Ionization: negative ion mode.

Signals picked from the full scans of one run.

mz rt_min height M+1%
503.927 0.73 8.9e1 -
292.938 0.73 5.8e1 -
1332.653 0.73 4.3e1 -
272.958 0.75 1.6e3 -
288.937 0.75 1.2e3 -
418.898 0.75 9.6e2 26
304.917 0.75 8.4e2 -
274.961 0.75 7.3e2 -
434.877 0.75 5.9e2 -
564.838 0.75 4.7e2 -
174.956 0.75 4.6e2 -
386.944 0.75 3.4e2 -
290.942 0.75 3.0e2 -
146.962 0.75 1.9e2 -
276.962 0.75 9.8e1 -
406.917 0.75 8.7e1 -
422.893 0.75 8.3e1 -
158.979 0.76 4.7e2 -
114.990 0.76 7.9e1 -
146.045 0.85 1.0e2 -
165.041 0.87 1.3e2 -
603.010 0.88 6.6e1 -
257.898 0.88 5.2e1 -
565.056 0.90 2.3e2 20
243.903 0.90 1.2e2 -
347.008 0.92 1.1e2 -
404.105 0.94 1.9e3 -
343.997 0.94 1.3e2 -
601.137 0.94 8.3e1 -
471.142 0.94 4.4e1 -
436.043 0.95 2.4e3 -
437.053 0.95 6.1e2 -
438.046 0.95 5.9e2 -
341.113 0.95 5.4e2 -
475.138 0.95 2.6e2 -
603.024 0.95 1.4e2 -
601.014 0.95 1.1e2 -
115.003 0.97 4.3e2 9
631.169 0.97 5.2e1 -
627.985 0.97 4.6e1 -
274.029 0.97 2.8e1 -
289.016 0.99 7.6e1 -
626.991 0.99 3.0e1 -
364.947 0.99 2.7e1 -
439.016 1.00 7.3e1 -
344.943 1.02 4.5e1 -
251.935 1.02 3.6e1 -
406.794 1.02 3.3e1 -
390.916 1.02 3.3e1 -
301.951 1.02 2.7e1 -
302.952 1.04 4.9e1 -
346.943 1.04 4.5e1 -
348.952 1.04 3.3e1 -
478.951 1.04 2.6e1 -
392.918 1.07 6.5e1 -
212.906 1.07 5.3e1 -
388.923 1.07 5.1e1 -
246.941 1.07 3.7e1 -
315.953 1.07 3.1e1 -
444.843 1.07 3.0e1 -
449.838 1.07 3.0e1 -
401.791 1.07 2.7e1 -
212.909 1.09 5.6e1 -
300.948 1.09 4.4e1 -
396.925 1.09 3.8e1 -
404.792 1.09 3.7e1 -
326.963 1.09 3.2e1 -
432.882 1.09 2.9e1 -
254.900 1.09 2.8e1 -
216.907 1.11 1.6e2 -
213.908 1.11 9.9e1 -
210.907 1.11 8.7e1 -
218.910 1.11 6.2e1 -
360.915 1.11 5.9e1 -
320.960 1.11 5.6e1 -
393.922 1.11 4.5e1 -
403.786 1.11 3.6e1 -
248.946 1.11 3.2e1 -
185.963 1.11 3.0e1 -
405.793 1.11 2.8e1 -
322.961 1.12 1.9e2 13
214.906 1.12 9.7e1 -
394.920 1.12 8.7e1 -
391.921 1.12 7.8e1 -
262.936 1.12 7.6e1 -
260.901 1.12 6.3e1 -
215.907 1.12 6.2e1 -
450.841 1.12 4.8e1 -
319.952 1.12 4.4e1 -
402.789 1.12 4.1e1 -
375.880 1.12 2.8e1 -
400.790 1.14 3.3e1 -
446.844 1.14 2.8e1 -
378.876 1.14 2.7e1 -
422.029 1.28 1.0e3 -
156.897 1.28 3.8e1 -
246.938 1.29 3.4e1 -
337.083 1.33 1.1e2 -
306.085 1.33 4.2e1 -
248.940 1.33 3.6e1 -
164.902 1.36 2.8e1 -
438.043 1.41 7.7e1 -
306.080 1.43 1.1e2 -
540.060 1.45 1.2e2 -
191.020 1.46 1.9e2 -
318.903 1.46 1.5e2 -
111.009 1.46 1.3e2 -
315.907 1.46 8.9e1 -
316.900 1.46 8.7e1 -
312.906 1.46 7.5e1 -
406.954 1.46 4.6e1 -
246.941 1.46 3.8e1 -
462.798 1.46 2.9e1 -
460.799 1.48 3.3e1 -
458.795 1.48 2.7e1 -
459.803 1.48 2.5e1 -
438.048 1.50 1.3e3 18
437.053 1.50 1.1e3 -
436.380 1.50 1.2e2 -
911.058 1.50 1.2e2 -
372.045 1.50 1.1e2 -
537.968 1.50 7.8e1 -
875.104 1.50 3.8e1 -
160.895 1.60 7.3e1 -
156.897 1.60 6.6e1 -
288.931 1.60 6.5e1 -
384.977 1.60 5.8e1 -
631.183 1.60 5.4e1 -
417.954 1.60 4.7e1 -
260.896 1.62 1.1e2 -
231.017 1.62 8.6e1 -
257.898 1.62 8.2e1 -
159.895 1.62 6.4e1 -
284.937 1.62 5.2e1 -
262.897 1.62 4.5e1 -
248.942 1.62 4.3e1 -
694.887 1.62 3.6e1 -
576.880 1.62 2.6e1 -
402.949 1.63 4.6e2 15
515.953 1.63 4.4e2 -
115.004 1.63 3.1e2 9
286.937 1.63 1.7e2 -
690.893 1.63 1.3e2 23
400.953 1.63 7.3e1 -
256.898 1.63 5.5e1 -
164.897 1.63 5.3e1 -
406.949 1.63 5.2e1 -
158.895 1.63 4.6e1 -
248.946 1.63 4.5e1 -
198.958 1.63 3.8e1 -
430.836 1.63 2.6e1 -
371.945 1.63 2.5e1 -
445.947 1.65 1.0e2 -
258.897 1.65 8.2e1 -
571.874 1.65 8.2e1 -
254.898 1.65 7.5e1 -
242.945 1.65 4.9e1 -
170.920 1.65 3.6e1 -
154.967 1.65 3.4e1 -
246.941 1.67 4.2e1 -
369.000 1.67 3.3e1 -
569.870 1.67 2.6e1 -
432.825 1.68 3.0e1 -
250.947 1.75 3.4e1 -
631.168 1.77 2.9e1 -
927.298 1.79 1.1e2 -
164.899 1.79 4.5e1 -
1207.370 1.80 1.7e2 -
1208.389 1.82 9.4e1 -
1339.413 1.85 6.3e1 63
513.151 1.87 3.4e2 24
611.151 1.87 2.3e2 -
645.196 1.92 4.0e2 29
515.169 1.94 1.1e2 -
164.895 1.96 3.7e1 -
450.060 1.97 1.1e3 -
452.057 1.97 2.3e2 -
647.211 1.97 2.2e2 30
685.196 1.99 8.5e1 -
685.187 2.01 1.6e2 -
1191.388 2.04 1.9e2 46
646.203 2.06 1.3e2 -
248.942 2.13 3.8e1 -
246.940 2.13 2.8e1 -
146.900 2.14 2.6e1 -
158.894 2.16 3.8e1 -
164.898 2.18 3.6e1 -
161.896 2.30 4.1e1 -
250.946 2.30 3.1e1 -
464.077 2.36 2.0e2 -
224.058 2.36 1.9e2 -
480.028 2.53 4.1e1 -
479.048 2.55 1.1e2 -
477.030 2.55 9.6e1 -
250.949 2.58 3.1e1 -
146.902 2.64 2.6e1 -
727.199 2.69 7.4e1 -
339.124 2.75 1.4e2 -
478.092 2.82 1.3e3 -
146.901 2.87 2.9e1 -
727.203 2.92 3.6e2 -
306.791 3.01 2.9e1 -
158.893 3.03 3.7e1 -
422.055 3.09 3.8e1 -
453.028 3.11 4.4e1 -
386.991 3.16 1.7e2 -
250.945 3.20 3.0e1 -
248.943 3.21 3.5e1 -
304.790 3.33 2.8e1 -
613.985 3.35 7.4e1 -
449.861 3.35 5.2e1 -
552.984 3.35 2.6e1 -
492.106 3.37 3.4e3 52
448.066 3.37 2.4e3 -
449.058 3.37 1.8e3 -
324.950 3.37 3.5e1 -
248.941 3.43 2.9e1 -
159.896 3.45 5.6e1 -
755.211 3.54 2.9e2 -
347.129 3.55 8.9e1 -
285.126 3.55 5.9e1 -
161.895 3.55 4.6e1 -
303.140 3.55 3.8e1 -
901.273 3.57 7.5e1 -
451.221 3.60 4.1e1 -
158.896 3.60 3.9e1 -
164.897 3.62 4.9e1 -
248.941 3.66 2.6e1 -
991.045 3.71 4.3e1 -
739.216 3.72 4.2e4 42
843.147 3.72 5.2e2 -
887.131 3.72 4.4e2 -
839.149 3.72 3.3e2 36
838.145 3.72 3.2e2 -
886.119 3.72 2.6e2 -
795.144 3.72 2.4e2 -
880.124 3.72 1.4e2 -
889.141 3.72 1.3e2 -
943.075 3.72 1.1e2 -
858.160 3.72 9.1e1 -
941.067 3.72 7.1e1 -
1134.299 3.72 5.8e1 -
846.149 3.72 4.7e1 -
939.045 3.72 3.6e1 -
947.054 3.74 3.1e1 -
146.901 3.79 3.0e1 -
463.179 3.81 3.0e2 -
431.196 3.83 7.1e2 -
487.116 3.83 1.2e2 -
468.157 3.84 6.6e2 -
433.211 3.84 1.9e2 -
250.944 3.84 2.6e1 -
477.061 3.89 3.7e3 -
478.072 3.89 1.4e3 -
479.069 3.89 9.3e2 -
873.173 3.89 5.9e2 41
481.063 3.89 2.9e2 -
578.998 3.89 1.3e2 -
682.917 3.89 4.0e1 -
385.119 3.93 2.0e2 -
667.197 3.93 1.5e2 -
250.947 3.93 3.3e1 -
681.246 3.96 2.6e2 -
609.151 3.96 2.6e2 -
737.178 3.96 3.6e1 -
520.195 3.96 3.3e1 -
431.194 3.98 1.6e3 -
385.190 3.98 8.5e2 -
487.119 3.98 3.1e2 -
433.209 3.98 1.6e2 -
697.205 3.98 2.6e1 -
739.218 4.01 1.2e2 -
755.210 4.08 2.7e2 -
667.198 4.10 1.1e2 -
551.181 4.10 6.1e1 -
250.943 4.10 2.9e1 -
932.257 4.10 2.7e1 -
433.213 4.11 2.8e2 -
683.268 4.11 4.9e1 -
533.102 4.11 4.7e1 -
863.271 4.11 3.6e1 -
530.098 4.11 3.5e1 -
164.896 4.13 4.1e1 -
248.944 4.15 2.7e1 -
302.790 4.17 2.8e1 -
301.123 4.18 3.3e2 -
159.894 4.20 5.5e1 -
591.271 4.22 3.9e2 33
1187.330 4.23 3.0e3 61
915.287 4.23 1.5e3 -
596.175 4.23 3.9e2 -
593.908 4.23 2.3e2 -
971.211 4.23 1.5e2 -
734.064 4.23 1.1e2 -
642.072 4.23 4.1e1 -
757.056 4.23 2.8e1 -
593.157 4.25 2.4e4 7
739.055 4.25 5.1e2 -
741.078 4.25 4.6e2 -
695.088 4.25 4.6e2 39
737.053 4.25 3.5e2 -
692.076 4.25 1.6e2 -
743.090 4.25 1.6e2 -
693.085 4.25 1.6e2 -
646.072 4.25 8.0e1 -
689.079 4.25 3.4e1 -
248.940 4.28 2.5e1 -
739.217 4.34 4.3e2 27
761.274 4.34 3.6e1 -
385.190 4.35 6.6e2 -
431.197 4.35 5.7e2 22
609.154 4.35 2.2e2 -
489.111 4.35 9.5e1 -
698.211 4.37 2.7e1 -
143.900 4.39 2.7e1 -
246.940 4.40 2.4e1 -
161.896 4.45 4.9e1 -
146.899 4.49 3.5e1 -
144.897 4.49 2.7e1 -
431.194 4.52 1.6e3 -
530.104 4.52 2.9e2 -
487.119 4.52 2.5e2 -
525.085 4.52 1.5e2 -
632.037 4.52 7.1e1 -
559.083 4.52 4.0e1 -
1155.338 4.59 9.7e3 58
725.086 4.59 8.3e2 33
723.061 4.59 7.6e2 -
721.059 4.59 6.2e2 66
679.093 4.59 5.9e2 -
720.059 4.59 5.0e2 -
719.064 4.59 3.1e2 -
727.095 4.59 2.8e2 -
677.093 4.59 2.6e2 -
718.080 4.59 2.0e2 -
613.145 4.59 1.5e2 -
695.101 4.59 1.3e2 -
672.087 4.59 9.7e1 -
781.015 4.59 6.8e1 -
811.112 4.59 6.4e1 -
824.003 4.59 5.9e1 -
739.058 4.59 5.9e1 -
783.015 4.59 4.6e1 -
674.091 4.59 3.4e1 -
778.001 4.59 2.6e1 -
577.162 4.61 3.5e4 -
1049.363 4.61 3.2e2 -
827.011 4.61 1.1e2 -
721.272 4.61 1.0e2 -
581.201 4.61 8.8e1 -
427.202 4.62 2.2e2 -
633.285 4.62 1.7e2 53
140.903 4.66 2.4e1 -
419.141 4.68 1.5e2 -
721.262 4.68 5.3e1 -
718.282 4.68 4.1e1 -
248.943 4.68 2.9e1 -
845.265 4.68 2.5e1 -
709.167 4.71 6.6e1 -
719.283 4.73 3.2e1 -
717.283 4.74 1.0e2 -
429.220 4.74 6.1e1 -
907.333 4.76 2.8e1 -
389.129 4.78 7.4e2 26
561.066 4.78 1.6e2 -
701.217 4.79 2.2e2 -
761.278 4.79 4.3e1 -
505.140 4.85 8.0e2 26
805.043 4.85 4.8e2 -
895.099 4.85 7.8e1 -
193.053 4.85 6.3e1 -
190.890 4.85 2.5e1 -
735.080 4.86 1.6e3 37
679.158 4.86 1.6e3 34
677.144 4.86 1.1e3 37
1075.167 4.86 1.1e3 48
732.072 4.86 8.8e2 -
340.082 4.86 8.7e2 -
224.070 4.86 7.8e2 -
807.044 4.86 7.4e2 37
733.077 4.86 6.8e2 38
804.041 4.86 4.9e2 -
806.041 4.86 4.6e2 -
801.045 4.86 3.8e2 42
728.079 4.86 2.8e2 52
1078.166 4.86 2.6e2 -
483.987 4.86 1.5e2 -
115.005 4.86 1.4e2 -
164.049 4.86 1.1e2 -
440.004 4.86 1.0e2 -
891.090 4.86 1.0e2 -
512.966 4.86 9.7e1 -
222.055 4.86 9.4e1 -
427.109 4.86 9.2e1 -
1133.090 4.86 7.5e1 -
208.039 4.86 5.9e1 -
1132.100 4.86 5.7e1 -
695.151 4.86 4.8e1 -
1198.058 4.86 3.9e1 -
835.002 4.86 3.6e1 -
